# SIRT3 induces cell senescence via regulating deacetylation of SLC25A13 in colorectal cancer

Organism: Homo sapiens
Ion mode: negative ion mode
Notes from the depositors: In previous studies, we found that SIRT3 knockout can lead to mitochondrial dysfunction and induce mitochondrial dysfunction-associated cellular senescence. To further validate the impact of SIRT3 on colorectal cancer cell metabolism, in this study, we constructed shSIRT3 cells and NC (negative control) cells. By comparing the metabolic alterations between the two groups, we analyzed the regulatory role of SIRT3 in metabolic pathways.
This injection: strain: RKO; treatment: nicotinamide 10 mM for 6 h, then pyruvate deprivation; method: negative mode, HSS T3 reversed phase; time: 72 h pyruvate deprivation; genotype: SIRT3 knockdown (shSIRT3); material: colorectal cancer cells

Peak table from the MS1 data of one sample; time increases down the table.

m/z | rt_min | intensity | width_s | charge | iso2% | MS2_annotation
192.047 | 10.35 | 2.2e7 | 6 | 1 | 4 |
289.100 | 10.35 | 5.4e6 | 6 | 1 | 4 |
215.127 | 10.35 | 2.6e6 | 6 | 1 | - |
116.927 | 10.37 | 3.5e6 | 31 | - | - |
242.175 | 10.40 | 1.0e8 | 6 | 1 | 1 | C13H24NO3-
436.281 | 10.42 | 7.3e6 | 48 | 1 | 4 | C21H43NO6P-
478.292 | 10.42 | 5.6e6 | 74 | 1 | - | LPE 18:1, C23H46NO7P [M-H]-
329.232 | 10.42 | 2.5e6 | 7 | 1 | - |
128.033 | 10.55 | 4.7e6 | 12 | - | - |
128.033 | 10.68 | 5.4e6 | 10 | - | - |
443.169 | 10.68 | 2.3e6 | 5 | 1 | - |
186.102 | 10.70 | 2.9e6 | 11 | 1 | - |
128.033 | 10.80 | 4.8e6 | 9 | - | - |
540.329 | 10.81 | 8.9e7 | 26 | 1 | 6 |
480.308 | 10.81 | 3.2e6 | 27 | 1 | 7 |
82.952 | 10.81 | 3.2e6 | 60 | - | - |
608.316 | 10.83 | 2.2e6 | 28 | 1 | 9 |
265.147 | 10.85 | 7.2e6 | 42 | 1 | 5 |
83.023 | 10.85 | 4.9e6 | 7 | - | - |
128.033 | 10.93 | 5.0e6 | 7 | - | - |
394.294 | 10.96 | 1.1e7 | 5 | 1 | - |
83.023 | 11.01 | 5.4e6 | 26 | - | - |
221.080 | 11.03 | 2.6e7 | 6 | 1 | - |
115.919 | 11.06 | 3.6e6 | 21 | - | - |
834.526 | 11.06 | 2.2e6 | 72 | - | - | PS 40:6, C46H78NO10P [M-H]-
462.297 | 11.09 | 9.5e6 | 24 | - | - | C23H45NO6P-
270.206 | 11.09 | 3.9e6 | 6 | 1 | - | C15H28NO3-
463.301 | 11.14 | 2.5e6 | 24 | - | - |
568.360 | 11.18 | 1.3e7 | 23 | 1 | - |
282.206 | 11.24 | 2.6e6 | 5 | 1 | - | C16H28NO3-
253.143 | 11.27 | 1.4e7 | 5 | 1 | 1 |
209.153 | 11.27 | 5.3e6 | 5 | 1 | - |
422.326 | 11.29 | 4.0e6 | 4 | 1 | - |
566.344 | 11.32 | 9.7e7 | 21 | 1 | - | LPC 18:1, C26H52NO7P [M+HCOO]-
506.322 | 11.32 | 3.5e6 | 20 | 1 | - |
634.331 | 11.32 | 2.8e6 | 20 | 1 | - |
747.563 | 11.39 | 7.8e6 | 70 | 1 | 14 |
293.174 | 11.41 | 3.3e6 | 5 | 1 | - |
830.588 | 11.46 | 3.8e6 | 92 | - | - | PC 36:2, C44H84NO8P [M+HCOO]-
776.541 | 11.47 | 1.1e7 | 82 | - | - |
802.557 | 11.47 | 9.8e6 | 87 | 1 | - | PC 34:2, C42H80NO8P [M+HCOO]-
804.572 | 11.47 | 9.6e6 | 89 | 1 | - |
774.526 | 11.47 | 6.0e6 | 74 | - | - | PC 32:2, C40H76NO8P [M+HCOO]-
800.541 | 11.47 | 3.0e6 | 83 | 1 | - | PC 34:3, C42H78NO8P [M+HCOO]-
554.344 | 11.47 | 2.8e6 | 33 | 1 | 6 |
512.297 | 11.50 | 1.0e7 | 6 | 1 | - | LPC 14:0, C22H46NO7P [M+HCOO]-
89.022 | 11.50 | 9.4e6 | 33 | - | - |
128.033 | 11.50 | 6.3e6 | 54 | - | - |
777.545 | 11.54 | 5.2e6 | 80 | - | - |
498.261 | 11.54 | 4.5e6 | 5 | 1 | - | LPE 20:5, C25H42NO7P [M-H]-
748.510 | 11.55 | 3.6e6 | 79 | - | - | C38H74NO8P [M+HCOO]-
775.529 | 11.55 | 2.7e6 | 74 | - | - |
424.245 | 11.57 | 4.1e6 | 5 | 1 | - |
144.922 | 11.57 | 2.6e6 | 27 | - | - |
112.984 | 11.59 | 5.7e6 | 71 | 1 | - |
475.195 | 11.59 | 3.4e6 | 5 | 1 | - |
420.249 | 11.62 | 5.3e7 | 5 | 1 | 4 |
374.243 | 11.62 | 2.0e7 | 5 | 1 | 3 |
134.893 | 11.63 | 2.7e6 | 13 | - | - |
452.277 | 11.63 | 2.3e6 | 6 | 1 | - |
512.297 | 11.65 | 5.1e7 | 6 | 1 | 5 | LPC 14:0, C22H46NO7P [M+HCOO]-
450.261 | 11.65 | 1.9e7 | 5 | 1 | - | LPE 16:1, C21H42NO7P [M-H]-
112.984 | 11.65 | 5.2e6 | 7 | - | - |
144.922 | 11.65 | 2.7e6 | 16 | - | - |
536.297 | 11.65 | 2.2e6 | 18 | 1 | - | LPC 16:2, C24H46NO7P [M+HCOO]-
586.313 | 11.68 | 2.5e6 | 6 | 1 | - | LPC 20:5, C28H48NO7P [M+HCOO]-
474.261 | 11.70 | 3.4e6 | 10 | 1 | - | LPE 18:3, C23H42NO7P [M-H]-
526.349 | 11.70 | 2.2e6 | 16 | 1 | - | C25H53NO8P-
239.127 | 11.72 | 2.3e6 | 5 | 1 | - | C13H19O4-
562.312 | 11.75 | 5.3e6 | 11 | 1 | 6 | LPC 18:3, C26H48NO7P [M+HCOO]-
194.081 | 11.76 | 6.5e6 | 4 | 1 | - |
450.261 | 11.78 | 2.9e7 | 6 | 1 | 3 | LPE 16:1, C21H42NO7P [M-H]-
115.919 | 11.80 | 7.4e6 | 45 | - | - |
538.313 | 11.88 | 6.6e7 | 8 | 1 | 5 |
524.333 | 11.88 | 2.2e6 | 18 | 1 | - | C25H51NO8P-
500.276 | 11.90 | 2.8e7 | 6 | 1 | 5 |
476.276 | 11.90 | 1.3e7 | 6 | 1 | - | LPE 18:2, C23H44NO7P [M-H]-
524.276 | 11.93 | 1.8e7 | 5 | 1 | 4 | LPE 22:6, C27H44NO7P [M-H]-
398.264 | 11.93 | 2.3e6 | 6 | 1 | - |
115.919 | 11.95 | 8.5e6 | 7 | - | - |
588.328 | 11.98 | 5.5e6 | 6 | - | - | LPC 20:4, C28H50NO7P [M+HCOO]-
128.033 | 11.98 | 4.8e6 | 4 | - | - |
144.922 | 11.98 | 3.6e6 | 9 | - | - |
564.328 | 11.99 | 1.1e7 | 7 | 1 | 5 | LPC 18:2, C26H50NO7P [M+HCOO]-
476.276 | 12.01 | 1.6e7 | 6 | 1 | - | LPE 18:2, C23H44NO7P [M-H]-
115.919 | 12.01 | 1.1e7 | 4 | - | - |
612.328 | 12.01 | 3.5e6 | 7 | 1 | 8 | LPC 22:6, C30H50NO7P [M+HCOO]-
526.292 | 12.03 | 4.4e6 | 6 | 1 | - | LPE 22:5, C27H46NO7P [M-H]-
315.253 | 12.04 | 2.9e6 | 5 | 1 | - | 9,10-Dihydroxystearic acid, C18H36O4 [M-H]-
480.308 | 12.09 | 1.6e7 | 10 | 1 | 4 |
82.952 | 12.09 | 1.6e7 | 9 | - | - |
588.328 | 12.09 | 5.7e6 | 6 | 1 | 6 | LPC 20:4, C28H50NO7P [M+HCOO]-
526.313 | 12.09 | 2.8e6 | 6 | 1 | - |
277.143 | 12.12 | 1.1e7 | 5 | 1 | - |
82.952 | 12.14 | 2.4e7 | 6 | - | - |
388.154 | 12.15 | 1.9e7 | 5 | 1 | 4 |
464.276 | 12.15 | 2.6e6 | 5 | 1 | - | LPE 17:1, C22H44NO7P [M-H]-
502.292 | 12.15 | 2.3e6 | 5 | 1 | - | LPE 20:3, C25H46NO7P [M-H]-
144.922 | 12.17 | 1.2e7 | 9 | - | - |
115.919 | 12.19 | 3.1e7 | 10 | 1 | 11 |
100.932 | 12.19 | 3.8e6 | 8 | - | - |
82.952 | 12.20 | 2.6e7 | 15 | - | - |
452.276 | 12.20 | 5.5e6 | 5 | 1 | - |
132.922 | 12.20 | 2.4e6 | 4 | - | - |
99.924 | 12.20 | 2.4e6 | 8 | - | - |
106.039 | 12.22 | 2.5e7 | 46 | - | - |
89.023 | 12.22 | 8.8e6 | 69 | - | - |
128.033 | 12.22 | 4.6e6 | 23 | - | - |
295.226 | 12.23 | 3.0e6 | 4 | 1 | - |
319.226 | 12.27 | 2.7e6 | 4 | 1 | - | C20H31O3-
502.292 | 12.27 | 2.5e6 | 6 | 1 | - | LPE 20:3, C25H46NO7P [M-H]-
100.932 | 12.33 | 4.9e6 | 9 | - | - |
233.153 | 12.33 | 3.1e6 | 4 | - | - |
144.922 | 12.35 | 2.3e7 | 11 | - | - |
99.924 | 12.36 | 5.0e6 | 6 | - | - |
610.333 | 12.36 | 3.2e6 | 6 | 1 | 7 | C28H53NO11P-
116.919 | 12.38 | 8.0e6 | 8 | - | - |
299.258 | 12.38 | 5.3e6 | 5 | 1 | - | C18H35O3-
132.922 | 12.38 | 5.1e6 | 7 | - | - |
297.242 | 12.38 | 3.2e6 | 5 | 1 | - | C18H33O3-
452.276 | 12.40 | 1.4e7 | 12 | 1 | 4 | LPE 16:0, C21H44NO7P [M-H]-
355.157 | 12.40 | 3.6e6 | 6 | 1 | - |
433.138 | 12.43 | 4.9e6 | 3 | 1 | - |
128.033 | 12.43 | 4.5e6 | 21 | - | - |
106.039 | 12.44 | 2.6e7 | 14 | 1 | - |
284.222 | 12.48 | 3.6e6 | 4 | 1 | - |
134.893 | 12.48 | 2.6e6 | 21 | - | - |
478.292 | 12.49 | 2.6e7 | 11 | 1 | 3 | LPE 18:1, C23H46NO7P [M-H]-
372.159 | 12.49 | 5.8e6 | 4 | 1 | - |
145.922 | 12.49 | 4.5e6 | 12 | 1 | - |
317.211 | 12.49 | 2.4e6 | 7 | 1 | - | C20H29O3-
82.952 | 12.51 | 3.2e7 | 11 | - | - |
742.536 | 12.51 | 3.8e6 | 9 | 1 | - |
115.919 | 12.52 | 1.2e8 | 9 | 1 | 4 |
144.922 | 12.52 | 4.7e7 | 8 | 1 | 3 |
116.927 | 12.52 | 4.2e7 | 8 | - | - |
100.932 | 12.52 | 1.4e7 | 9 | - | - |
116.919 | 12.52 | 1.4e7 | 8 | 1 | 10 |
381.172 | 12.52 | 1.3e7 | 8 | 1 | 4 |
84.949 | 12.52 | 1.2e7 | 9 | - | - |
342.246 | 12.52 | 8.1e6 | 7 | 1 | 4 |
113.924 | 12.52 | 6.0e6 | 9 | - | - |
313.237 | 12.52 | 3.3e6 | 5 | 1 | - | C18H33O4-
243.195 | 12.52 | 2.7e6 | 4 | - | - | C14H27O3-
354.263 | 12.52 | 2.6e6 | 6 | 1 | - |
142.927 | 12.52 | 2.4e6 | 9 | - | - |
114.932 | 12.52 | 2.4e6 | 4 | - | - |
132.922 | 12.54 | 8.3e6 | 9 | - | - |
281.247 | 12.54 | 7.7e6 | 6 | 1 | - |
99.924 | 12.54 | 7.4e6 | 9 | - | - |
370.258 | 12.54 | 5.9e6 | 6 | 1 | - | C20H36NO5-
352.248 | 12.54 | 2.7e6 | 5 | 1 | - | C20H34NO4-
716.520 | 12.54 | 2.5e6 | 10 | 1 | 12 |
646.424 | 12.54 | 2.2e6 | 7 | 1 | 13 |
114.932 | 12.55 | 2.3e6 | 33 | - | - |
397.305 | 12.59 | 2.7e6 | 3 | 1 | - |
299.258 | 12.59 | 2.4e6 | 5 | - | - |
249.148 | 12.63 | 7.3e6 | 4 | 1 | - | C15H21O3-
100.932 | 12.68 | 4.7e6 | 10 | - | - |
84.007 | 12.68 | 2.4e6 | 15 | - | - |
128.033 | 12.78 | 3.7e6 | 16 | - | - |
301.216 | 12.82 | 4.2e6 | 5 | 1 | - | C20H29O2-
401.141 | 12.82 | 2.8e6 | 4 | 1 | - |
132.922 | 12.82 | 2.5e6 | 11 | - | - |
145.050 | 12.85 | 2.5e6 | 18 | - | - |
106.039 | 12.95 | 3.7e7 | 27 | 1 | - |
99.924 | 12.95 | 2.4e6 | 10 | - | - |
145.050 | 12.96 | 3.1e6 | 11 | 1 | - |
144.922 | 13.00 | 1.8e7 | 29 | - | - |
116.919 | 13.00 | 4.8e6 | 7 | - | - |
132.922 | 13.00 | 2.6e6 | 9 | - | - |
99.924 | 13.00 | 2.5e6 | 6 | - | - |
327.231 | 13.01 | 1.8e7 | 4 | 1 | 3 |
427.156 | 13.01 | 5.6e6 | 5 | 1 | 5 |
271.227 | 13.11 | 2.9e7 | 4 | 1 | 1 | C16H31O3-
100.932 | 13.11 | 5.9e6 | 13 | - | - |
83.023 | 13.11 | 5.2e6 | 39 | - | - |
112.984 | 13.11 | 2.4e6 | 28 | - | - |
84.007 | 13.13 | 2.7e6 | 33 | - | - |
100.932 | 13.17 | 1.0e7 | 4 | - | - |
403.156 | 13.17 | 4.8e6 | 5 | 1 | - |
392.243 | 13.17 | 3.8e6 | 5 | 1 | - |
374.232 | 13.17 | 3.3e6 | 5 | 1 | - |
319.226 | 13.17 | 2.9e6 | 5 | 1 | - | C20H31O3-
376.248 | 13.17 | 2.8e6 | 4 | 1 | - |
335.222 | 13.17 | 2.2e6 | 5 | 1 | - |
303.232 | 13.19 | 2.2e7 | 5 | 1 | 2 |
144.922 | 13.21 | 3.2e7 | 8 | 1 | 1 |
116.919 | 13.21 | 8.8e6 | 21 | - | - |
113.924 | 13.21 | 4.0e6 | 18 | - | - |
145.922 | 13.21 | 3.8e6 | 9 | 1 | - |
115.919 | 13.22 | 8.0e7 | 18 | - | - |
297.242 | 13.22 | 2.3e7 | 5 | 1 | 2 |
132.922 | 13.22 | 5.4e6 | 18 | - | - |
99.924 | 13.22 | 4.5e6 | 10 | - | - |
107.034 | 13.22 | 4.5e6 | 21 | 1 | - |
342.227 | 13.22 | 2.8e6 | 5 | 1 | - | C18H32NO5-
117.917 | 13.22 | 2.4e6 | 18 | - | - |
82.952 | 13.24 | 1.6e7 | 19 | - | - |
409.200 | 13.24 | 6.3e6 | 4 | 1 | - | C25H29O5-
329.247 | 13.24 | 2.4e6 | 4 | 1 | - |
353.141 | 13.24 | 2.3e6 | 8 | - | - |
429.172 | 13.26 | 3.2e6 | 5 | 1 | - |
144.922 | 13.34 | 2.8e7 | 4 | - | - |
379.157 | 13.35 | 4.8e6 | 6 | 1 | - |
84.949 | 13.35 | 4.2e6 | 11 | - | - |
368.243 | 13.35 | 4.2e6 | 5 | 1 | - |
145.922 | 13.35 | 3.3e6 | 9 | - | - |
352.248 | 13.35 | 2.6e6 | 5 | 1 | - |
325.183 | 13.37 | 3.6e7 | 19 | - | - | C18H29O3S-
473.281 | 13.37 | 2.1e7 | 19 | 1 | 5 |
311.167 | 13.37 | 7.6e6 | 19 | - | - | C17H27O3S-
279.232 | 13.37 | 2.8e6 | 5 | 1 | - |
350.232 | 13.37 | 2.6e6 | 5 | 1 | - | C20H32NO4-
145.050 | 13.38 | 3.1e6 | 24 | - | - |
131.035 | 13.38 | 2.2e6 | 18 | - | - |
100.932 | 13.42 | 6.4e6 | 4 | - | - |
83.023 | 13.42 | 4.9e6 | 7 | - | - |
106.039 | 13.43 | 3.4e7 | 15 | - | - |
339.198 | 13.43 | 7.3e6 | 16 | 1 | - |
326.186 | 13.43 | 7.1e6 | 19 | - | - |
297.152 | 13.43 | 4.9e6 | 18 | 1 | - |
293.178 | 13.43 | 3.4e6 | 10 | - | - |
265.147 | 13.45 | 2.8e6 | 5 | 1 | - |
231.930 | 13.47 | 1.8e7 | 11 | - | - |
112.984 | 13.47 | 1.3e7 | 10 | - | - |
146.964 | 13.47 | 7.8e6 | 6 | - | - |
478.292 | 13.48 | 7.1e7 | 5 | 1 | 4 | LPE 18:1, C23H46NO7P [M-H]-
174.954 | 13.48 | 7.5e6 | 4 | - | - |
540.329 | 13.48 | 5.7e6 | 6 | 1 | - |
452.277 | 13.48 | 5.5e6 | 5 | - | - | LPE 16:0, C21H44NO7P [M-H]-
599.318 | 13.48 | 4.3e6 | 4 | 1 | 7 |
885.546 | 13.48 | 4.1e6 | 5 | 1 | 17 |
834.526 | 13.48 | 4.1e6 | 5 | 1 | 18 | PS 40:6, C46H78NO10P [M-H]-
883.531 | 13.48 | 3.7e6 | 4 | 1 | - |
509.286 | 13.48 | 3.7e6 | 5 | - | - |
464.313 | 13.48 | 3.3e6 | 5 | - | - | C23H47NO6P-
337.861 | 13.48 | 2.6e6 | 3 | - | - |
146.921 | 13.48 | 2.3e6 | 5 | - | - |
338.857 | 13.49 | 5.8e6 | 7 | - | - |
436.281 | 13.49 | 4.0e6 | 7 | 1 | - | C21H43NO6P-
747.563 | 13.49 | 2.7e6 | 7 | 1 | 18 |
207.917 | 13.53 | 5.2e6 | 17 | - | - |
197.888 | 13.53 | 3.8e6 | 9 | - | - |
224.907 | 13.54 | 1.1e7 | 9 | 1 | 22 |
132.866 | 13.54 | 6.3e6 | 10 | - | - |
134.863 | 13.54 | 3.4e6 | 9 | - | - |
104.926 | 13.54 | 2.2e6 | 12 | - | - |
190.927 | 13.56 | 2.5e7 | 15 | 1 | 1 |
336.857 | 13.56 | 7.0e6 | 11 | - | - |
146.937 | 13.56 | 5.8e6 | 15 | - | - |
187.859 | 13.56 | 4.2e6 | 12 | - | - |
103.918 | 13.56 | 4.2e6 | 16 | - | - |
189.856 | 13.56 | 2.4e6 | 12 | - | - |
214.878 | 13.62 | 1.2e7 | 13 | - | - |
216.875 | 13.64 | 4.0e6 | 12 | - | - |
241.898 | 13.67 | 2.0e7 | 12 | 1 | - |
307.855 | 13.67 | 2.9e6 | 18 | - | - |
243.898 | 13.72 | 6.5e6 | 9 | - | - |
245.893 | 13.72 | 2.5e6 | 10 | - | - |
215.867 | 13.72 | 2.4e6 | 9 | - | - |
89.023 | 13.75 | 1.1e7 | 28 | - | - |
276.867 | 13.75 | 2.5e6 | 4 | - | - |
249.848 | 13.75 | 2.3e6 | 5 | - | - |
173.924 | 13.76 | 3.7e6 | 12 | 1 | - |
197.806 | 13.80 | 5.8e6 | 9 | 1 | 53 |
195.809 | 13.80 | 4.9e6 | 9 | - | - |
100.932 | 13.80 | 3.4e6 | 6 | - | - |
115.919 | 13.81 | 2.9e7 | 6 | 1 | 3 |
99.924 | 13.81 | 8.1e6 | 7 | - | - |
116.927 | 13.83 | 2.9e8 | 6 | 1 | 3 |
216.852 | 13.83 | 4.0e7 | 4 | - | - |
117.927 | 13.83 | 3.4e7 | 6 | 1 | 1 |
114.932 | 13.83 | 1.5e7 | 6 | - | - |
144.922 | 13.83 | 1.2e7 | 6 | 1 | 2 |
217.852 | 13.83 | 9.0e6 | 4 | 1 | 3 |
316.777 | 13.83 | 8.5e6 | 4 | 1 | 13 |
290.852 | 13.83 | 5.8e6 | 10 | 1 | 4 |
261.850 | 13.83 | 5.7e6 | 9 | 1 | 3 |
214.858 | 13.83 | 4.0e6 | 4 | - | - |
134.893 | 13.83 | 3.7e6 | 8 | - | - |
200.857 | 13.83 | 2.5e6 | 4 | - | - |
416.702 | 13.83 | 2.4e6 | 4 | 1 | 21 |
218.851 | 13.83 | 2.4e6 | 4 | - | - |
161.912 | 13.84 | 2.9e6 | 6 | - | - |
89.023 | 13.92 | 1.3e7 | 8 | - | - |
579.025 | 13.94 | 5.2e6 | 16 | 1 | 5 | Uridine 5'-diphosphoglucuronic acid, C15H22N2O18P2 [M-H]-
112.984 | 14.01 | 5.9e6 | 8 | - | - |
89.023 | 14.34 | 1.6e7 | 9 | - | - |
88.986 | 14.39 | 7.0e6 | 16 | - | - |
89.023 | 14.50 | 1.7e7 | 11 | - | - |
88.986 | 14.85 | 1.1e7 | 28 | - | - |
